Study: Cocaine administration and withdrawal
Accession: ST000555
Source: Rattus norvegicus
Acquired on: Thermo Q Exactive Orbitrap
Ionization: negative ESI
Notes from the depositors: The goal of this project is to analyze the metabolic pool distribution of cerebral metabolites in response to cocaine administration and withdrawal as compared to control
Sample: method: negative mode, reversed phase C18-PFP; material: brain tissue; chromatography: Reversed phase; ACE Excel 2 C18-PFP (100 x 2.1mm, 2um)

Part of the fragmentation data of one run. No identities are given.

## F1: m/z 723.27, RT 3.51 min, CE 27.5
strong (>30%): 707.73
medium (5-30%): 696.68 697.41 703.14 703.80 708.49
weak (<5%): 711.09 711.84

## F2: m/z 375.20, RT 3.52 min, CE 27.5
strong (>30%): 243.14
medium (5-30%): 331.14
weak (<5%): 332.16

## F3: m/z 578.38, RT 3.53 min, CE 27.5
strong (>30%): 562.44 565.96
medium (5-30%): 477.77 483.70 484.43 559.31 561.04 563.16 566.74 569.53

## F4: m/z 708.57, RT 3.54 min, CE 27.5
strong (>30%): 693.57
medium (5-30%): 669.59 678.42 679.16 684.44 685.40 690.71 694.45
weak (<5%): 487.39 672.96

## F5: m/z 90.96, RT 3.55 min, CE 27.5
strong (>30%): 90.91
medium (5-30%): 70.96 88.98
weak (<5%): 58.98

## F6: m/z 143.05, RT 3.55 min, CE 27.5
strong (>30%): 142.95
weak (<5%): 99.04 125.09

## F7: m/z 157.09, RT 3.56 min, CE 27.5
strong (>30%): 157.08
medium (5-30%): 113.01
weak (<5%): 109.00 111.96 124.99 127.98 129.04 137.84 139.05

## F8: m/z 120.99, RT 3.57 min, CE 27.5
strong (>30%): 120.94
weak (<5%): 76.92 92.92

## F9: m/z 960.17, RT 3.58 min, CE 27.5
strong (>30%): 919.69 928.34 929.13 937.19 941.81 942.62
medium (5-30%): 913.75 920.41 935.60 938.18

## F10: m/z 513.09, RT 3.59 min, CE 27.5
strong (>30%): 451.37
medium (5-30%): 468.27
weak (<5%): 414.05 422.17 494.13 494.86

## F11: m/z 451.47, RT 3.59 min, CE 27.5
strong (>30%): 225.12 433.28
medium (5-30%): 226.14 367.37 434.30
weak (<5%): 351.28 368.41

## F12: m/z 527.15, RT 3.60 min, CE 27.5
strong (>30%): 451.35
medium (5-30%): 439.52 482.30 483.14 495.68 497.02 504.75 507.99 509.31 516.72

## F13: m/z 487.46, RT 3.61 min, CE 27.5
strong (>30%): 412.36 443.46 451.37
medium (5-30%): 411.43 442.33 444.59 452.37 469.31 470.42 478.70

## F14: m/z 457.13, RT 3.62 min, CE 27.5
strong (>30%): 345.21 375.20 377.16
medium (5-30%): 313.14 343.12 346.26 376.34 378.16
weak (<5%): 311.16 314.11

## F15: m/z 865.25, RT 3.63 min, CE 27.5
strong (>30%): 641.59
medium (5-30%): 454.27 612.95 632.65 642.55 698.94 834.24 847.29 855.94 856.71

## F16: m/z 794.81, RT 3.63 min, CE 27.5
strong (>30%): 785.47 786.20
medium (5-30%): 742.49 776.68
weak (<5%): 716.92 743.51 777.50

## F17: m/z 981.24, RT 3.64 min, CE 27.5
strong (>30%): 892.58 914.85 949.70 962.69 963.70
medium (5-30%): 893.45 950.69 957.05 958.00 964.49

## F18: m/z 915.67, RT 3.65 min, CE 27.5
strong (>30%): 906.74
medium (5-30%): 897.69 907.76
weak (<5%): 898.44

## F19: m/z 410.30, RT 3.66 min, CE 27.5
strong (>30%): 263.15 281.24 331.33 392.17
medium (5-30%): 128.01 219.14 264.24 282.23 366.13 393.33

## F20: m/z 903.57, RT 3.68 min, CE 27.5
strong (>30%): 505.30 562.42 619.33 732.41 754.36 885.41 886.43
medium (5-30%): 567.26 755.40 789.46

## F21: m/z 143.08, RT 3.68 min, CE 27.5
strong (>30%): 142.99
weak (<5%): 99.00 125.07

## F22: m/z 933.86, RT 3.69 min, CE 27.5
strong (>30%): 710.15
medium (5-30%): 591.46 674.33 681.59 682.55 701.08 711.02 767.61 833.85 924.68

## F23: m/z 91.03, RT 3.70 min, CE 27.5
strong (>30%): 90.92
weak (<5%): 58.93 70.93 88.95

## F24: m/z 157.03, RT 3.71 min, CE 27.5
strong (>30%): 157.06
weak (<5%): 79.00 94.89 113.01 126.95 129.11 138.95

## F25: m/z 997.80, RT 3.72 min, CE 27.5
strong (>30%): 773.62 774.40
medium (5-30%): 719.36 745.33 745.95 775.35 831.68 952.83 966.76 988.22

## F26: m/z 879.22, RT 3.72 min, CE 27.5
strong (>30%): 655.68
medium (5-30%): 482.25 626.96 646.67 656.57 704.40 713.25 861.16 869.96 870.66

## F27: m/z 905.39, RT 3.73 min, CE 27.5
strong (>30%): 681.42 682.22 710.15
medium (5-30%): 591.38 701.08 709.17 711.12 805.19 805.93 896.01

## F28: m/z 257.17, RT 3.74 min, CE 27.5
strong (>30%): 195.13 239.20
medium (5-30%): 196.18 240.13

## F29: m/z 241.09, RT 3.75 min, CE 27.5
strong (>30%): 198.08
medium (5-30%): 197.42 199.12
weak (<5%): 241.19

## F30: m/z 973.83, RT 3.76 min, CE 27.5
strong (>30%): 714.62 750.23 778.31 779.08
medium (5-30%): 728.32 743.38 751.10 873.66 874.52 964.61

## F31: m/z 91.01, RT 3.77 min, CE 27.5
strong (>30%): 90.92
medium (5-30%): 70.91
weak (<5%): 59.08 88.92

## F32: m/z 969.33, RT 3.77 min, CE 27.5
strong (>30%): 745.72 774.22
medium (5-30%): 710.00 719.29 738.61 746.60 773.25 775.14 831.70 869.32

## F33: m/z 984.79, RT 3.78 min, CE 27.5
strong (>30%): 761.09 761.72 789.68
medium (5-30%): 725.42 750.41 754.62 788.66 790.45 847.13 884.75

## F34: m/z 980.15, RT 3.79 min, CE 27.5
strong (>30%): 756.71 784.91 785.59 842.90
medium (5-30%): 720.83 741.31 742.57 749.68 784.16 880.13

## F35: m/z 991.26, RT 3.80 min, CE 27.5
strong (>30%): 767.63 796.15 853.62 854.49
medium (5-30%): 753.64 760.68 768.58 795.03 797.01 844.59

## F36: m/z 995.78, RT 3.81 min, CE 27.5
strong (>30%): 772.12 800.75 858.00 858.65
medium (5-30%): 773.14 801.52 848.73 849.56 979.39 980.33

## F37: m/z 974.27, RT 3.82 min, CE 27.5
strong (>30%): 750.21 778.71
medium (5-30%): 714.74 728.45 751.04 769.61 779.66 827.21 874.13 964.64

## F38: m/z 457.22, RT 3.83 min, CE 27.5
strong (>30%): 345.15 375.18 377.22
medium (5-30%): 311.18 313.18 343.19 346.19 376.37 378.21
weak (<5%): 314.13

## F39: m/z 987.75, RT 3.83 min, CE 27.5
strong (>30%): 728.62 763.91 764.67 792.44 793.09
medium (5-30%): 756.30 757.22 841.26 850.24 887.75

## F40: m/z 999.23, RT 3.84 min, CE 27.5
strong (>30%): 739.70 775.00 775.62 803.45 804.19 861.23
medium (5-30%): 767.98 778.49 802.40 852.07

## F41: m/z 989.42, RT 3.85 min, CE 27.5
strong (>30%): 729.04 764.35 765.02 792.46 793.08 793.75 888.20 979.10
medium (5-30%): 757.70 850.74

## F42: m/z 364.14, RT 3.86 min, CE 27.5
strong (>30%): 126.93 234.96 288.14 332.06 349.08
medium (5-30%): 256.20 289.18 305.10 320.14 333.16

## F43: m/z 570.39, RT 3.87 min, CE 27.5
strong (>30%): 376.11 408.15
medium (5-30%): 377.27 409.25 538.31
weak (<5%): 388.35 432.18 552.29

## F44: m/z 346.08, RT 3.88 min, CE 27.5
strong (>30%): 162.04

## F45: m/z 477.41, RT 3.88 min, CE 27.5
strong (>30%): 391.31 415.31 459.30
medium (5-30%): 392.36 416.34 460.39
weak (<5%): 343.62 433.21

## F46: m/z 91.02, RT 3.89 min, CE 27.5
strong (>30%): 90.97
medium (5-30%): 70.87
weak (<5%): 59.00 88.98

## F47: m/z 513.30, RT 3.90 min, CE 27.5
strong (>30%): 351.17
medium (5-30%): 275.11 319.20 352.31 393.20 495.33
weak (<5%): 437.25 494.37

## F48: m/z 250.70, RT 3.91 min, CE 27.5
strong (>30%): 96.96 206.75 232.94
medium (5-30%): 78.93 179.11 188.89 205.22 215.98 218.77 220.28

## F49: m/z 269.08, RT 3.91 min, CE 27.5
strong (>30%): 225.04

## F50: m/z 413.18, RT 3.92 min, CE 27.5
strong (>30%): 338.16 355.20 368.54 394.22
medium (5-30%): 250.21 340.83 369.33 370.19 395.11 396.25

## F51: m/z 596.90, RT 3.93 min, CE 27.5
strong (>30%): 578.52 585.97
medium (5-30%): 423.50 563.47 574.07 576.90 580.45 581.35 585.00 587.77

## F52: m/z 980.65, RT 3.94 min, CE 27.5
strong (>30%): 721.72 757.19 785.73
medium (5-30%): 742.38 758.01 776.46 784.56 786.50 834.14 881.06

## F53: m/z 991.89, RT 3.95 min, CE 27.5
strong (>30%): 768.17 796.75
medium (5-30%): 693.41 732.64 761.03 764.39 769.12 795.56 797.66 854.34

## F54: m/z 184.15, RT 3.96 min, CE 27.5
strong (>30%): 89.19 139.12 141.06 165.04
medium (5-30%): 88.58 96.87 108.99 111.03 155.11 167.17

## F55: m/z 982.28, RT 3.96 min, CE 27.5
strong (>30%): 757.59 785.80 786.64 972.35
medium (5-30%): 721.84 750.29 777.08 843.65 881.16 963.21

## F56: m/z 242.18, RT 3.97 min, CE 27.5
strong (>30%): 181.12 225.08
medium (5-30%): 182.19 226.20

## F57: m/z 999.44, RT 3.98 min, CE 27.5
strong (>30%): 757.01 775.15 803.43 804.67 805.43 953.43 954.05 977.46 981.83 982.88

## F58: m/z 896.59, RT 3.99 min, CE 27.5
strong (>30%): 835.01 836.45 852.38 874.91 878.72 879.61 880.40
medium (5-30%): 827.08 864.54 877.40

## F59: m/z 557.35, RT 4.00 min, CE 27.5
strong (>30%): 379.34 395.44
medium (5-30%): 377.26 380.35 388.37 538.16 539.04
weak (<5%): 396.21 513.23 526.24

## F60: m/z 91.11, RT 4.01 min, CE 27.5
strong (>30%): 90.90
medium (5-30%): 58.97 70.97
weak (<5%): 88.96

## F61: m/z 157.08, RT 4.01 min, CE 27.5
strong (>30%): 157.06
medium (5-30%): 112.98
weak (<5%): 85.08 95.04 99.10 100.99 124.95 127.08 128.72 139.01

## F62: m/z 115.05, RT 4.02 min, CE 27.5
strong (>30%): 115.01
medium (5-30%): 70.95
weak (<5%): 97.15

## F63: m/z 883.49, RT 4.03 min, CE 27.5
strong (>30%): 752.44 753.45
medium (5-30%): 838.28
weak (<5%): 673.35 708.45

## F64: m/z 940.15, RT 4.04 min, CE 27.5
strong (>30%): 860.15 894.60 895.99 897.30 908.93 910.08 916.18 917.07 924.61 925.45

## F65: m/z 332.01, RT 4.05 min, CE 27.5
strong (>30%): 245.07
medium (5-30%): 211.02
weak (<5%): 167.18

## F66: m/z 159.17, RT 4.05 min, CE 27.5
strong (>30%): 158.18
medium (5-30%): 159.20

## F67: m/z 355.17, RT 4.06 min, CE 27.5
strong (>30%): 311.21
medium (5-30%): 193.15 237.03 240.04

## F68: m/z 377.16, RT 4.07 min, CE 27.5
strong (>30%): 259.14 303.09
medium (5-30%): 231.15 233.01 241.11 260.04 285.07 304.07 305.21
weak (<5%): 332.48

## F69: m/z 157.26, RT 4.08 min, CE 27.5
strong (>30%): 157.37
weak (<5%): 138.14

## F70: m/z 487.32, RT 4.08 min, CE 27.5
strong (>30%): 166.98 442.82 469.17
medium (5-30%): 188.93 323.20 378.32 413.08 460.49 468.22 470.16

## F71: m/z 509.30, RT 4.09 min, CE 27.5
strong (>30%): 389.31 491.29 492.30
medium (5-30%): 390.32 473.22 474.10
weak (<5%): 490.66

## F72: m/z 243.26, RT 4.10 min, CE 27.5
strong (>30%): 78.92
medium (5-30%): 198.11 199.19 225.20
weak (<5%): 212.87

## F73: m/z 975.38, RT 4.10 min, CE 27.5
strong (>30%): 487.26 567.26

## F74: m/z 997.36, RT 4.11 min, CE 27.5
strong (>30%): 589.23
medium (5-30%): 509.24

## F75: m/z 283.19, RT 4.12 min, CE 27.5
strong (>30%): 221.15 265.10
medium (5-30%): 222.21 266.13

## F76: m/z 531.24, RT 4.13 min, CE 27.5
strong (>30%): 513.19
medium (5-30%): 514.26

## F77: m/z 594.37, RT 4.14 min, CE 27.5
strong (>30%): 496.25 514.30 576.26 577.30
medium (5-30%): 497.28 515.47

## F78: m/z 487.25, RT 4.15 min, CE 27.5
strong (>30%): 469.19
medium (5-30%): 323.33 326.23 330.72 418.03 443.27 444.23 451.11 468.01 470.22

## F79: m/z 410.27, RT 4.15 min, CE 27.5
strong (>30%): 281.17 392.18
medium (5-30%): 128.04 282.17 305.19 366.19 393.32
weak (<5%): 367.26

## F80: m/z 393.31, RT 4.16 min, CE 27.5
strong (>30%): 313.26
medium (5-30%): 314.28

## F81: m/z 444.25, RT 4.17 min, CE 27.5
strong (>30%): 127.94 315.18 400.23 426.19
medium (5-30%): 146.07 271.21 314.32 354.21 401.27 427.29

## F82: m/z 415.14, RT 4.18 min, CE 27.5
strong (>30%): 355.11 371.27 372.23
medium (5-30%): 338.27 356.12 370.62 396.16 397.15 398.15
weak (<5%): 295.25

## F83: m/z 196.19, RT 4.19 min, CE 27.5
strong (>30%): 96.86
medium (5-30%): 98.99
weak (<5%): 164.95

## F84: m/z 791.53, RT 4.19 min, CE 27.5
strong (>30%): 766.77 776.93
medium (5-30%): 776.31
weak (<5%): 766.16 770.71

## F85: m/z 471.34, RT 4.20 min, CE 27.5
strong (>30%): 396.25 409.31 427.30 453.33
medium (5-30%): 339.29 352.21 356.21 397.32 410.24 454.37

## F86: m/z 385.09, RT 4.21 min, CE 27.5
strong (>30%): 305.13
medium (5-30%): 306.06

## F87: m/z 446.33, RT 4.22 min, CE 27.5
strong (>30%): 402.29 428.25
medium (5-30%): 127.97 273.20 274.19 317.39 403.30 407.06 427.24 429.32

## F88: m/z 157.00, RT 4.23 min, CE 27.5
strong (>30%): 157.00
weak (<5%): 95.02 111.03 113.03 116.01 138.41 139.09

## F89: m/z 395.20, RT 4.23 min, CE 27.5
strong (>30%): 288.93 308.15 308.98 350.48 351.18 352.21 355.42 377.04
medium (5-30%): 321.48 382.96

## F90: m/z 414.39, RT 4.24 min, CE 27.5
strong (>30%): 339.28 352.28 370.34 396.26
medium (5-30%): 277.39 321.27 340.26 353.27 355.15 397.28

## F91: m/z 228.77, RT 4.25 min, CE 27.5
strong (>30%): 184.98 188.90
medium (5-30%): 97.08 125.02 166.87 169.02 182.20 184.22 196.01 210.89

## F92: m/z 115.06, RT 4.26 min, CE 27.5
strong (>30%): 114.98
medium (5-30%): 70.98
weak (<5%): 96.90

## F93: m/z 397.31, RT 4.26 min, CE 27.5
strong (>30%): 353.21
medium (5-30%): 294.81 322.36 329.19 352.43 354.36 369.29 378.41 379.21 380.15

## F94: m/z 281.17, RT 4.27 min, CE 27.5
strong (>30%): 263.11

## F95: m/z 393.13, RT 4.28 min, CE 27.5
strong (>30%): 313.20
medium (5-30%): 314.25
weak (<5%): 348.53 349.24 375.07 376.19

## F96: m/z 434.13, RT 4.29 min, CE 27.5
strong (>30%): 390.25

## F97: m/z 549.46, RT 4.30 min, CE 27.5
strong (>30%): 463.28 487.32 531.43
medium (5-30%): 464.46 488.40 532.40
weak (<5%): 506.33

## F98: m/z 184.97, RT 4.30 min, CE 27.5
strong (>30%): 141.04 166.94
medium (5-30%): 88.95 97.03 114.85 140.06 185.09
weak (<5%): 122.73 139.07

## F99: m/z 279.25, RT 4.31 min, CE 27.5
strong (>30%): 130.38 131.07 192.52 217.21 234.49 235.17 260.30 261.10
medium (5-30%): 204.03 248.01

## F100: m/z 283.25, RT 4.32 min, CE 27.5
strong (>30%): 239.08
medium (5-30%): 264.20
weak (<5%): 195.15 240.15 265.26

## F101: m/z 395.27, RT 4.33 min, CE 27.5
strong (>30%): 315.17 331.25 351.06 376.16
medium (5-30%): 288.96 314.45 333.27 350.30 368.79 377.07

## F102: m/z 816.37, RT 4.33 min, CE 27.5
strong (>30%): 630.12 656.40 723.48 753.42 771.14 772.65 782.99 784.48 797.18 797.94

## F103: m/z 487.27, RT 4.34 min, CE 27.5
strong (>30%): 345.21 361.22 383.34 469.08
medium (5-30%): 359.22 418.79 442.56 443.27 450.19 468.13

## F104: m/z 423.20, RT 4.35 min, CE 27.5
strong (>30%): 154.02 261.20 334.40 364.05 377.85 379.23 405.09
medium (5-30%): 380.27 406.17 407.23

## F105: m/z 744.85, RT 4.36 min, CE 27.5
strong (>30%): 735.36
medium (5-30%): 700.03 734.58
weak (<5%): 697.20 703.56 709.68

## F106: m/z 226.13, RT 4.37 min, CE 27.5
strong (>30%): 184.06
medium (5-30%): 167.10 182.04 185.20
weak (<5%): 181.03 183.11

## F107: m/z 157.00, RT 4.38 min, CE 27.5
strong (>30%): 157.06
weak (<5%): 113.10 129.08 138.93

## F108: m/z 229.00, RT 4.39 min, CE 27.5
strong (>30%): 110.98
medium (5-30%): 155.02 184.41 185.03 188.94
weak (<5%): 172.97 211.12

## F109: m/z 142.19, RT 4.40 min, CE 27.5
strong (>30%): 142.00
weak (<5%): 71.09 96.90 99.12 101.03 112.92 122.80 125.12 127.01 133.99

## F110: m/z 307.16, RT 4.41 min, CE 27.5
strong (>30%): 259.13 261.19
medium (5-30%): 233.09 260.18 262.22 279.05 289.13
weak (<5%): 245.14 257.30

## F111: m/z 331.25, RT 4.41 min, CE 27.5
strong (>30%): 161.97 243.23 269.13 287.17 313.23
medium (5-30%): 189.20 244.19 270.21 288.28 314.25

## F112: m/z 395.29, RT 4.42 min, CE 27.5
strong (>30%): 251.22 315.21 350.99 377.53 378.21
medium (5-30%): 269.27 288.63 291.38 352.15 376.25

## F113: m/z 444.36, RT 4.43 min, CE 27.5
strong (>30%): 128.01 146.00 315.12 400.21 426.26 427.25
medium (5-30%): 271.25 314.14 338.32 399.40

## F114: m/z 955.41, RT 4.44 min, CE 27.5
strong (>30%): 928.99 937.56 938.32
medium (5-30%): 922.89 926.36 931.28 932.02 934.09 936.90 940.24

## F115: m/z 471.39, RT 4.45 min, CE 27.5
strong (>30%): 367.41 425.94 427.12 428.28 453.22 454.36
medium (5-30%): 395.18 396.45 439.31 444.43

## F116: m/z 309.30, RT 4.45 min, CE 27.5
strong (>30%): 247.21 291.14
medium (5-30%): 248.22 292.19
weak (<5%): 265.25

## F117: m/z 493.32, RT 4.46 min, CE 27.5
strong (>30%): 373.41 475.20 476.32
medium (5-30%): 330.95 450.28 474.41
weak (<5%): 431.32 448.10 449.07 469.35

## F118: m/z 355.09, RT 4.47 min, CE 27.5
strong (>30%): 311.23
medium (5-30%): 161.92
weak (<5%): 193.15
